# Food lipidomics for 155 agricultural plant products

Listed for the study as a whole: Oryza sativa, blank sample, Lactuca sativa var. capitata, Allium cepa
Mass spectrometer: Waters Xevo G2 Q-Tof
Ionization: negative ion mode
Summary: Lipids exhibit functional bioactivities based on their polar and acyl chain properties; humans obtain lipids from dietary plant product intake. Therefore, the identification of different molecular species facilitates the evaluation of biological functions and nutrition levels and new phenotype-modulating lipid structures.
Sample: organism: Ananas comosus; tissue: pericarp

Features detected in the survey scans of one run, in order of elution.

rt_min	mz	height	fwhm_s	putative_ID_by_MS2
5.16	697.481	1.7e3	19
5.16	626.548	1.4e3	4
5.16	857.608	1.0e3	1
5.18	883.543	2.7e3	5
5.18	868.609	2.3e3	6
5.18	610.560	1.6e3	4
5.18	858.617	9.2e2	4
5.19	109.040	9.5e2	5
5.19	178.840	2.3e3	3
5.21	856.615	2.3e3	6
5.21	695.463	1.8e3	11
5.21	395.397	1.7e3	3
5.21	559.436	1.1e3	3
5.22	1356.870	2.2e3	4
5.22	677.926	9.8e2	5
5.22	998.717	8.8e2	2
5.23	1356.851	2.3e3	2
5.23	395.390	1.0e3	5
5.23	1392.841	8.8e2	4
5.24	1402.872	1.1e3	3
5.24	669.451	9.8e2	6
5.27	888.678	9.3e3	5	C49H94NO12-
5.27	842.672	5.1e3	4
5.27	905.669	4.8e3	5
5.27	1002.658	2.3e3	5
5.27	976.707	9.1e2	4
5.28	878.649	6.6e3	5
5.29	529.426	3.0e3	4
5.29	940.633	1.5e3	5
5.33	191.019	9.9e2	2
5.33	700.505	8.9e2	5
5.34	672.470	1.2e3	8
5.35	804.649	5.4e3	5
5.35	669.456	9.7e2	2
5.35	176.843	2.0e3	33
5.38	499.415	6.0e3	4
5.38	158.975	1.7e3	28
5.38	699.495	1.5e3	21
5.38	730.550	1.2e3	4
5.39	703.532	1.6e3	4
